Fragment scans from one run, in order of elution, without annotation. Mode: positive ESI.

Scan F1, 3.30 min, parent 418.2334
Large (above 20% of base peak): [193.0961; 249.1606; 293.1510; 294.1566; 418.2333]
Small (below 20%): [166.0878; 205.0964; 303.1739; 319.1708; 416.2234]

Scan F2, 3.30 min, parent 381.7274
Large (above 20% of base peak): [89.0597; 133.0856; 144.0761; 166.0893; 177.1137; 188.1042; 232.1320; 373.2149]
Small (below 20%): [362.2269; 373.7160]

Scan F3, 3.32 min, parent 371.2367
Large (above 20% of base peak): [89.0594; 133.0858; 177.1115; 221.1373]
Small (below 20%): [134.0876; 155.0987; 170.0594; 188.1030; 213.1252; 362.2166]

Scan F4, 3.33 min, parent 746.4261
Large (above 20% of base peak): [746.4257]
Small (below 20%): [116.0699; 345.0463; 488.1497; 556.1624; 612.2227; 666.0694; 725.4375; 734.7288; 744.4911]

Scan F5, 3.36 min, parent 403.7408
Large (above 20% of base peak): [89.0593; 133.0854; 144.0776; 166.0875; 177.1098; 188.1041; 210.1168; 232.1305; 384.2408; 395.2311]

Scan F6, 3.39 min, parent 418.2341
Large (above 20% of base peak): [193.0969; 249.1585; 294.1564; 418.2316]
Small (below 20%): [166.0863; 194.0998; 205.0994; 232.1412; 293.1496; 295.1603]

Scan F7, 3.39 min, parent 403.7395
Large (above 20% of base peak): [89.0599; 133.0865; 144.0771; 166.0886; 177.1097; 188.1045; 232.1299; 254.1478; 384.2311; 395.2239]

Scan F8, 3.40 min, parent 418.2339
Large (above 20% of base peak): [193.0970; 294.1557; 418.2332]
Small (below 20%): [89.0599; 133.0841; 166.0879; 188.1010; 249.1599; 293.1489; 416.1924]

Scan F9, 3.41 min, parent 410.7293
Large (above 20% of base peak): [89.0580; 103.0372; 103.0723; 133.0845; 155.0966; 173.0824; 188.1003; 217.1099; 231.0549; 402.2212]

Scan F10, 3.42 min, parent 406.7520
Large (above 20% of base peak): [89.0598; 133.0855; 155.0988; 177.1107]
Small (below 20%): [102.0656; 103.0405; 124.0800; 146.0938; 199.1257; 221.1370]

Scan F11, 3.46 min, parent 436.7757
Large (above 20% of base peak): [89.0594; 133.0855; 177.1123; 199.1257; 221.1387; 435.2208]
Small (below 20%): [144.0775; 155.0974; 166.0874; 188.1031]

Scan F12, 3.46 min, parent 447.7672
Large (above 20% of base peak): [89.0594; 133.0845; 166.0885; 177.1122; 210.1150; 439.2538]
Small (below 20%): [144.0796; 188.1042; 221.1389; 439.7520]

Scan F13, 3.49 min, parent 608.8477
Large (above 20% of base peak): [89.0593; 133.0860; 177.1155; 600.3329; 600.8430; 608.8392]
Small (below 20%): [305.1562; 393.2086; 589.3272; 601.3304]

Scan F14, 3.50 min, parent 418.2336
Large (above 20% of base peak): [193.0961; 293.1472; 294.1570; 418.2338]
Small (below 20%): [180.1024; 205.0966; 249.1617; 250.1644; 291.1684; 295.1621]

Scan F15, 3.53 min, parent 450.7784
Large (above 20% of base peak): [89.0601; 102.0675; 133.0852; 146.0937; 155.0986; 177.1134; 199.1259; 221.1377]
Small (below 20%): [103.0334; 124.0792]

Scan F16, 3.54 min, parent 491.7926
Large (above 20% of base peak): [89.0583; 133.0854; 166.0886; 177.1116; 210.1167; 221.1398; 232.1317; 483.2779; 483.7811; 491.7899]

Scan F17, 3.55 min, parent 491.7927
Large (above 20% of base peak): [89.0593; 133.0854; 166.0898; 177.1117; 188.1035; 210.1178; 221.1384; 483.2791; 483.7782; 491.7889]

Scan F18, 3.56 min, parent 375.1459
Large (above 20% of base peak): [357.1365; 375.1463]
Small (below 20%): [215.0236; 231.0572; 243.0568; 244.0604; 270.0651; 314.1293; 332.1412; 358.1390]

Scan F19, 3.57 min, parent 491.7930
Large (above 20% of base peak): [89.0595; 133.0865; 166.0920; 177.1124; 193.0496; 483.2816]
Small (below 20%): [103.0374; 144.0772; 210.1131; 232.1281]

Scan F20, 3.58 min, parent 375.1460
Large (above 20% of base peak): [357.1352; 375.1464]
Small (below 20%): [188.0758; 215.0263; 231.0549; 243.0571; 270.0666; 314.1290; 332.1432; 358.1353]

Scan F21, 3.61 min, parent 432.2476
Large (above 20% of base peak): [193.0972; 308.1725; 432.2513]
Small (below 20%): [175.0847; 205.0977; 263.1751; 275.1044; 301.1648; 307.1654; 309.1756]

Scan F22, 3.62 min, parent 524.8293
Large (above 20% of base peak): [89.0590; 133.0844; 177.1118; 188.1031; 210.1168; 221.1377; 232.1286; 523.2712]
Small (below 20%): [144.0745; 243.1507]

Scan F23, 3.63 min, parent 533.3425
Large (above 20% of base peak): [89.0588; 133.0851; 166.0887; 177.1119; 184.0753; 193.0493; 524.8304; 525.3273; 527.3069; 527.8104]

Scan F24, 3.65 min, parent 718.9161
Large (above 20% of base peak): [89.0578; 133.0859; 177.1087; 393.2162; 707.9247; 710.4029; 710.9019; 718.9196]
Small (below 20%): [716.4307; 716.9531]

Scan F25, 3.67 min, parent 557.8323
Large (above 20% of base peak): [89.0600; 133.0857; 177.1111; 546.8415; 547.3423; 549.3189; 549.8199; 550.3250; 555.3538; 557.8328]

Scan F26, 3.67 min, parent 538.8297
Large (above 20% of base peak): [89.0595; 133.0855; 177.1115; 199.1274; 221.1392]
Small (below 20%): [80.0535; 87.0469; 124.0793; 155.1003; 243.1528]

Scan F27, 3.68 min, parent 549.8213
Large (above 20% of base peak): [89.0598; 133.0845; 166.0902; 177.1107; 199.1263; 210.1152; 232.1287]
Small (below 20%): [144.0731; 188.1025; 221.1391]

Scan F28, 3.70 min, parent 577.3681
Large (above 20% of base peak): [89.0595; 133.0855; 144.0763; 177.1094; 193.0496; 221.1372; 568.8547; 569.8609; 571.3383; 577.3703]

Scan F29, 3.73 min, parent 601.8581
Large (above 20% of base peak): [89.0591; 133.0851; 166.0899; 177.1113; 590.8693; 591.3651; 593.3451; 593.8521; 599.8850; 601.8610]

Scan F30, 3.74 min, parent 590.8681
Large (above 20% of base peak): [89.0593; 103.0361; 124.0809; 133.0856; 177.1119; 221.1404; 243.1520; 265.1637; 589.3083; 590.8706]

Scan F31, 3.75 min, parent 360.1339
Large (above 20% of base peak): [342.1250; 360.1367]
Small (below 20%): [86.0642; 178.9454; 215.0223; 229.0394; 231.0563; 243.0558; 339.7039; 343.1279]

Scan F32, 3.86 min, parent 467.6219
Large (above 20% of base peak): [89.0590; 102.0674; 133.0854; 155.0998; 177.1112; 221.1400]
Small (below 20%): [144.0788; 146.0935; 166.0880; 210.1186]

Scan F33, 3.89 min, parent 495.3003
Large (above 20% of base peak): [396.3265; 414.3366; 415.3388]
Small (below 20%): [89.0600; 133.0852; 177.1104; 188.1048; 221.1396; 397.3304; 495.2993]

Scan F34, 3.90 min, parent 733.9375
Large (above 20% of base peak): [89.0582; 133.0840; 177.1092; 722.9444; 731.4546; 731.9596; 733.9378]
Small (below 20%): [124.0780; 327.1742; 723.4529]

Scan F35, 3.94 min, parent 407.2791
Large (above 20% of base peak): [307.2459; 325.2533; 335.2365; 341.2519; 343.2600; 353.2441; 371.2585; 372.2623; 389.2683; 407.2831]

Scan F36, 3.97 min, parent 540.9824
Large (above 20% of base peak): [89.0596; 124.0799; 133.0840; 144.0790; 155.0969; 166.0915; 177.1111; 210.1156; 221.1374; 243.1491]

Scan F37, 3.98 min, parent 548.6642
Large (above 20% of base peak): [89.0601; 102.0688; 133.0853; 166.0900; 177.1120; 188.1020; 221.1396]
Small (below 20%): [144.0782; 155.0988; 199.1252]

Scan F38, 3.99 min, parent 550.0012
Large (above 20% of base peak): [89.0594; 102.0668; 124.0801; 133.0855; 155.0996; 177.1105; 199.1253; 221.1392]
Small (below 20%): [188.1024; 243.1513]

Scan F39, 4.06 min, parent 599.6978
Large (above 20% of base peak): [89.0596; 124.0795; 133.0849; 146.0928; 166.0891; 177.1112; 188.1019; 221.1364; 232.1281; 592.7008]

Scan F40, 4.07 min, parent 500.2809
Large (above 20% of base peak): [380.3297; 500.2811]
Small (below 20%): [114.0553; 133.0827; 151.0744; 297.1766; 365.1937; 381.3352; 497.3047; 498.3087]

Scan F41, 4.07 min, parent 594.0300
Large (above 20% of base peak): [89.0594; 124.0805; 133.0853; 155.0986; 177.1121; 221.1364; 243.1557]
Small (below 20%): [102.0683; 188.1021; 591.3588]

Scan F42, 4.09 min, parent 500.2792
Large (above 20% of base peak): [380.3297; 500.2798]
Small (below 20%): [133.0857; 229.1240; 350.1756; 375.1523; 381.3329; 417.3589; 467.2076; 468.2198]

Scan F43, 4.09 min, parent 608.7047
Large (above 20% of base peak): [89.0596; 133.0849; 155.0991; 177.1119; 180.1012; 181.1057; 199.1240; 221.1375; 301.1532; 303.1707]

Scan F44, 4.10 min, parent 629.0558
Large (above 20% of base peak): [87.0455; 89.0595; 133.0834; 144.0789; 177.1100; 232.1256]
Small (below 20%): [131.0693; 221.1393; 254.1375; 309.1909]

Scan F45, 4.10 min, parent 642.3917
Large (above 20% of base peak): [89.0582; 133.0864; 177.1130; 199.1255]
Small (below 20%): [87.0471; 188.1055; 191.7714; 221.1384; 292.8440; 639.3453]

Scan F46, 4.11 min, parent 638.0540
Large (above 20% of base peak): [89.0595; 133.0856; 155.0977; 177.1127; 199.1270; 221.1379]
Small (below 20%): [146.0926; 168.1061; 243.1509; 265.1656]

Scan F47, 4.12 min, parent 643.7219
Large (above 20% of base peak): [89.0593; 133.0845; 144.0796; 166.0916; 177.1133; 188.1043; 199.1242; 221.1438; 265.1702; 300.1906]

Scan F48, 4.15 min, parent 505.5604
Large (above 20% of base peak): [87.0451; 89.0604; 114.0573; 124.0787; 133.0854; 144.0780; 146.0944; 177.1145; 221.1387; 355.2631]

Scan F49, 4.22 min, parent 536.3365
Large (above 20% of base peak): [89.0584; 536.3391]
Small (below 20%): [87.0421; 102.0661; 124.0806; 133.0854; 177.1148; 199.1259; 420.2495; 533.3680]

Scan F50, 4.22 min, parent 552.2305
Large (above 20% of base peak): [89.0593; 133.0847; 177.1123; 413.2338; 414.2418; 511.2025]
Small (below 20%): [124.0807; 199.1246; 493.1828; 529.2222]

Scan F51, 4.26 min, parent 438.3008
Large (above 20% of base peak): [438.2990]
Small (below 20%): [103.0734; 164.1078; 296.1971; 296.7685; 341.2187; 401.2708; 401.2971; 419.3166; 436.7502]

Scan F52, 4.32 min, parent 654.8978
Large (above 20% of base peak): [89.0597; 133.0859; 166.0890; 177.1128; 199.1274; 221.1375]
Small (below 20%): [80.0555; 155.0982; 168.1011; 265.1584]

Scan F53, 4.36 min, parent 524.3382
Large (above 20% of base peak): [524.3375]
Small (below 20%): [89.0580; 102.0660; 133.0825; 166.0950; 177.1114; 491.3186; 506.3376; 521.3603; 522.2612]

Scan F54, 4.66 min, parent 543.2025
Large (above 20% of base peak): [379.1214; 409.1338; 543.2008]
Small (below 20%): [162.1095; 305.0861; 320.1077; 408.1199; 410.1315; 424.1450; 540.3737]

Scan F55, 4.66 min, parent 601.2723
Large (above 20% of base peak): [89.0589; 299.1361]
Small (below 20%): [133.0853; 147.1140; 177.1157; 190.1169; 300.1488; 301.1518; 303.1365; 397.2709]

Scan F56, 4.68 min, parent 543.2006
Large (above 20% of base peak): [320.1027; 379.1214; 409.1323; 424.1388; 543.2033]
Small (below 20%): [87.0437; 319.0993; 321.1096; 408.1098; 540.3356]

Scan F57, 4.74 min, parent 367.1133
Large (above 20% of base peak): [236.1097; 367.1182]
Small (below 20%): [173.1320; 195.0732; 220.0764; 237.1118; 241.1342; 248.1069; 249.1175; 310.1811]

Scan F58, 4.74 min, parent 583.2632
Large (above 20% of base peak): [297.1245; 299.1388]
Small (below 20%): [133.0853; 209.1082; 211.0798; 223.0858; 270.0959; 453.1882; 465.2263; 513.2586]

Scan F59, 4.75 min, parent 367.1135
Large (above 20% of base peak): [236.1115; 237.1142; 367.1172]
Small (below 20%): [132.0120; 147.1067; 153.0648; 155.1430; 192.0440; 194.0584; 289.1333]

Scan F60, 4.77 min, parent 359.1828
Large (above 20% of base peak): [359.1836]
Small (below 20%): [175.1511; 197.1121; 209.1356; 214.0630; 234.1127; 241.0903; 336.1079; 339.2428; 357.2746]

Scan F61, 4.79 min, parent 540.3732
Large (above 20% of base peak): [162.1120; 538.3493; 540.3722]
Small (below 20%): [117.0888; 159.1105; 163.1146; 175.1295; 233.1763; 236.0627; 265.1378]

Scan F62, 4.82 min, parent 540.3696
Large (above 20% of base peak): [117.0899; 162.1111; 175.1311; 233.1755; 540.3671]
Small (below 20%): [99.0822; 115.0771; 142.9406; 234.1748; 538.3711]

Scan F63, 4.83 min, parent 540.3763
Large (above 20% of base peak): [117.0901; 162.1115; 175.1322; 233.1697; 234.1736; 291.2356; 482.2690; 538.3583]
Small (below 20%): [439.6906; 459.3462]

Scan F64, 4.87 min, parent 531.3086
Large (above 20% of base peak): [309.2029; 531.3104]
Small (below 20%): [85.0287; 144.1029; 158.0799; 165.1616; 189.1620; 251.0998; 510.3073; 528.1000]

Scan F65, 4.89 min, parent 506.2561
Large (above 20% of base peak): [506.2573]
Small (below 20%): [209.0984; 331.7146; 339.2237; 366.2428; 442.2491; 443.2415; 470.2400; 488.2520; 489.2156]

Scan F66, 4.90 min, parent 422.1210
Large (above 20% of base peak): [319.0939; 422.1218]
Small (below 20%): [116.0146; 247.0000; 261.1018; 276.0379; 277.0508; 289.0422; 320.1010; 376.1232]

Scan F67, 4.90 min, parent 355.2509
Large (above 20% of base peak): [355.2489]
Small (below 20%): [81.0709; 107.0898; 130.0858; 145.0991; 159.1155; 175.1505; 179.1517; 185.1309; 247.1554]

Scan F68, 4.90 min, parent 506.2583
Large (above 20% of base peak): [506.2562]
Small (below 20%): [132.0109; 149.1364; 197.1138; 244.1433; 367.2319; 384.2503; 470.3059; 488.2512; 504.3672]

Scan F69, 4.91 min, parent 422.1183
Large (above 20% of base peak): [319.0949; 422.1191]
Small (below 20%): [162.0049; 171.1144; 275.0297; 289.0510; 320.0988; 321.0932; 365.0989; 373.1120]

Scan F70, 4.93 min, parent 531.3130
Large (above 20% of base peak): [531.3091]
Small (below 20%): [85.0303; 130.0509; 207.1724; 309.2071; 491.2005; 509.2280; 528.2936; 529.2646; 529.3086]

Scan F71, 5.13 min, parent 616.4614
Large (above 20% of base peak): [131.0712; 175.1320; 245.9370; 247.9317; 274.9308; 287.9509; 289.9395; 393.9708; 477.9873; 616.4692]

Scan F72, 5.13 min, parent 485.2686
Large (above 20% of base peak): [162.1131; 485.2659]
Small (below 20%): [163.1141; 198.9907; 236.1725; 289.1522; 426.1857; 441.3096; 469.3417; 483.3543]

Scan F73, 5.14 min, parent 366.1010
Large (above 20% of base peak): [261.1065; 278.0674; 319.0915; 366.1038]
Small (below 20%): [139.0801; 168.0384; 279.0712; 287.1264; 320.1036; 321.0936]

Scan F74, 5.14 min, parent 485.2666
Large (above 20% of base peak): [162.1113; 485.2726]
Small (below 20%): [163.1132; 295.2161; 426.1932; 445.1377; 471.3195; 483.2878]

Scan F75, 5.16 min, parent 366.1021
Large (above 20% of base peak): [261.1056; 278.0669; 279.0613; 319.0927; 320.0959; 321.0932; 366.1031]
Small (below 20%): [204.0472; 218.0577; 287.1206]

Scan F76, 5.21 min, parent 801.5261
Large (above 20% of base peak): [411.2500; 412.2538; 413.2660; 414.2697]
Small (below 20%): [309.2581; 373.2722; 391.2835; 392.2887; 408.3101; 801.5303]

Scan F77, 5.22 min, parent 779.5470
Large (above 20% of base peak): [309.2568; 325.2520; 355.2625; 371.2580; 372.2618; 373.2734; 389.2686; 390.2702; 391.2834; 392.2868]

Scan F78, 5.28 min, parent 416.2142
Large (above 20% of base peak): [119.0850]
Small (below 20%): [107.0847; 120.0888; 135.0795; 391.1420]

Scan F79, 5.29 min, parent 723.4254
Large (above 20% of base peak): [411.2502; 412.2513]
Small (below 20%): [413.2619; 445.2219]

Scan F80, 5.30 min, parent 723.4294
Large (above 20% of base peak): [411.2521; 412.2544]
Small (below 20%): [325.2506; 357.1505; 411.2005; 413.2654]

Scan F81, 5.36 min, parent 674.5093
Large (above 20% of base peak): [117.0886; 133.0856; 343.1326; 359.1455; 481.7245; 537.2443; 657.4838; 672.2804; 674.5134]
Small (below 20%): [357.1369]

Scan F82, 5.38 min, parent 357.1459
Large (above 20% of base peak): [355.2550; 357.1488]
Small (below 20%): [92.0563; 123.1089; 135.1169; 150.1001; 202.8510; 251.2309; 305.1084; 339.2310]

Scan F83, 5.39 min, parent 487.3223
Large (above 20% of base peak): [487.3235]
Small (below 20%): [162.1108; 175.1369; 205.1650; 247.1673; 357.1439; 403.1383; 421.1308; 442.1932; 485.2594]

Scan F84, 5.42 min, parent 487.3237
Large (above 20% of base peak): [487.3263]
Small (below 20%): [217.1464; 351.1364; 413.2525; 419.1732; 426.1349; 442.2032; 444.1536; 481.8514; 485.3076]

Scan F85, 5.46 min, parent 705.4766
Large (above 20% of base peak): [357.2786; 358.2804]
Small (below 20%): [181.1246; 215.1768; 247.1737; 261.1869; 339.2691; 359.2854; 373.2785; 375.2893]

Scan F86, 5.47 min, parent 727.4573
Large (above 20% of base peak): [415.2816; 416.2834]
Small (below 20%): [357.2780; 358.2802; 413.2666; 417.2795; 433.2988; 434.2989]

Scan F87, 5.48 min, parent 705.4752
Large (above 20% of base peak): [355.2637; 357.2777; 358.2811; 373.2726]
Small (below 20%): [215.1764; 337.2499; 339.2657; 356.2676; 374.2766; 375.2913]

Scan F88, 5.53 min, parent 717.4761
Large (above 20% of base peak): [337.2496; 355.2630; 356.2700; 373.2744]
Small (below 20%): [235.1678; 247.1672; 338.2465; 357.2745; 374.2773; 408.3183]

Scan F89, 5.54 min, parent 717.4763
Large (above 20% of base peak): [337.2516; 355.2638; 356.2643; 357.2764; 373.2727; 374.2793]
Small (below 20%): [145.1005; 251.1780; 338.2534; 371.1660]

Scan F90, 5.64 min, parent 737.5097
Large (above 20% of base peak): [737.5039]
Small (below 20%): [117.0896; 155.0844; 177.1202; 258.1473; 271.0321; 415.2791; 628.2546; 731.3219; 735.3268]

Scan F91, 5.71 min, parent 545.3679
Large (above 20% of base peak): [545.3662]
Small (below 20%): [91.0525; 145.0595; 174.0769; 192.1041; 199.1744; 269.1772; 351.1141; 401.3126; 524.2448]

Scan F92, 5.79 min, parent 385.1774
Large (above 20% of base peak): [385.1801]
Small (below 20%): [106.0502; 162.1354; 233.2216; 311.0361; 341.2018; 367.3429; 383.2135; 383.2562; 383.3741]

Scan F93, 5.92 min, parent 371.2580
Large (above 20% of base peak): [371.2613]
Small (below 20%): [125.1321; 135.1257; 147.0856; 147.1191; 315.1555; 322.7548; 349.0060; 353.2493; 369.2995]

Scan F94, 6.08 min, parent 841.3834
Large (above 20% of base peak): [781.3807; 782.3786; 839.4083; 841.3912]
Small (below 20%): [89.0580; 131.0667; 279.2109; 385.1711; 481.2534; 837.5094]

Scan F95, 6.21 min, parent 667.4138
Large (above 20% of base peak): [89.0588; 133.0852; 177.1124; 221.1400; 247.2044; 665.4304; 665.7552; 667.4113]
Small (below 20%): [451.2281; 659.7479]

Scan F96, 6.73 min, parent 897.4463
Large (above 20% of base peak): [895.4680; 897.4514]
Small (below 20%): [133.0919; 537.3123; 777.4102; 837.4329; 893.4621; 894.0231; 894.5238; 895.5914]

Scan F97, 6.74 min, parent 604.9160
Large (above 20% of base peak): [89.0602; 133.0847; 161.1227; 177.1119; 199.0188; 210.1176; 309.1889; 352.2519; 602.8757; 604.9083]

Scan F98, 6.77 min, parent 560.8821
Large (above 20% of base peak): [89.0589; 133.0836; 155.0994; 177.0952; 188.1046; 199.1231; 379.2907; 552.3614; 558.3961; 560.8816]

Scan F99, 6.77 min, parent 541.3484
Large (above 20% of base peak): [541.3477]
Small (below 20%): [87.0425; 89.0588; 133.0876; 166.0886; 177.1108; 254.1450; 276.1549; 530.3508; 539.3653]

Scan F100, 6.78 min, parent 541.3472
Large (above 20% of base peak): [541.3482]
Small (below 20%): [89.0597; 133.0854; 166.0897; 177.1143; 188.1038; 232.1336; 530.3468; 539.0659; 539.3668]

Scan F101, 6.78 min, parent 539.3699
Large (above 20% of base peak): [85.0996; 89.0585; 102.0682; 133.0856; 188.1016; 298.1767; 439.2520; 530.3542; 530.8521; 531.3718]

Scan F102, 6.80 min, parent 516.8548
Large (above 20% of base peak): [89.0603; 133.0858; 166.0912; 177.1091; 188.1046; 210.1138; 232.1323; 508.3460; 508.8441; 516.8512]

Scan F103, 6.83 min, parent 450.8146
Large (above 20% of base peak): [89.0597; 133.0835; 166.0893; 177.1129; 210.1156; 221.1341; 351.1988; 351.6987; 442.3068]
Small (below 20%): [188.1040]

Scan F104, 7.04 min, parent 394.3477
Large (above 20% of base peak): [89.0601; 377.3250]
Small (below 20%): [115.0742; 133.0847; 145.0974; 171.1138; 195.1246; 316.2975; 378.3300; 379.3209]

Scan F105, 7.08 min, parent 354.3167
Large (above 20% of base peak): [85.0515; 85.1037; 95.0203; 113.0684; 147.0843; 150.0975; 309.2975; 313.2845; 331.3023; 332.3102]

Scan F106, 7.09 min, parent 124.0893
Large (above 20% of base peak): [124.0860]
Small (below 20%): [83.0564]

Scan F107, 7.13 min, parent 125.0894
Large (above 20% of base peak): [84.0444; 125.0855]
Small (below 20%): [83.0608; 85.0751]

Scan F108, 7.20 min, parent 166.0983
Large (above 20% of base peak): [124.0862; 166.0978]
Small (below 20%): [123.0786; 124.0502; 125.0767; 139.0925; 148.0760]

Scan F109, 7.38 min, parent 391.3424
Large (above 20% of base peak): [89.0592; 133.0861; 195.1206; 391.3447]
Small (below 20%): [177.1052; 235.1054; 238.1480; 287.3605; 373.3165; 387.6833]

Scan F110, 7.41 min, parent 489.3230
Large (above 20% of base peak): [489.3234]
Small (below 20%): [89.0593; 133.0842; 188.1017; 373.2151; 478.3323; 478.8281; 486.8529; 487.3226; 487.3618]

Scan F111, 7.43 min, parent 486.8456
Large (above 20% of base peak): [89.0599; 133.0827; 177.1054; 225.1113; 362.2220; 373.2191; 373.7193; 478.3344; 478.8429; 485.3396]

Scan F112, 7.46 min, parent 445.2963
Large (above 20% of base peak): [445.2944]
Small (below 20%): [85.0959; 89.0588; 133.0867; 177.1094; 277.3019; 307.1774; 307.6729; 329.6835; 434.3116]

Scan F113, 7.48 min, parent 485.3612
Large (above 20% of base peak): [483.4044; 485.3543]
Small (below 20%): [89.0598; 108.0863; 166.0958; 219.0742; 388.2401; 461.2682; 482.4033; 483.3091]

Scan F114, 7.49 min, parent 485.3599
Large (above 20% of base peak): [482.4024; 485.3568]
Small (below 20%): [111.1189; 124.0747; 144.0804; 210.1125; 343.1537; 482.3298; 483.3115; 483.4040]

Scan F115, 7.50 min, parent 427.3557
Large (above 20% of base peak): [165.0897; 427.3512]
Small (below 20%): [111.1134; 155.0196; 160.0878; 166.0952; 176.0675; 203.1070; 203.1568; 399.3179]

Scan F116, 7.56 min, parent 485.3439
Large (above 20% of base peak): [485.3446]
Small (below 20%): [195.1122; 204.1924; 241.1723; 427.3345; 427.3672; 428.3043; 453.2910; 482.3920; 483.3996]

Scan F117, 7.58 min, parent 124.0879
Large (above 20% of base peak): [124.0859]
Small (below 20%): [123.0908; 123.1246; 124.0403]

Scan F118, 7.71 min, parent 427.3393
Large (above 20% of base peak): [427.3401]
Small (below 20%): [93.0738; 120.0804; 135.1151; 150.1408; 165.0508; 166.0861; 182.1191; 229.1963; 385.7420]

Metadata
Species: Homo sapiens
Instrument: maXis
Study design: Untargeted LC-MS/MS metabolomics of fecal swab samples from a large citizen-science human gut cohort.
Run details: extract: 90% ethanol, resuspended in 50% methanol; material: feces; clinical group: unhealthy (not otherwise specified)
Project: AmericanGut3K dataset
Tags: Fecal
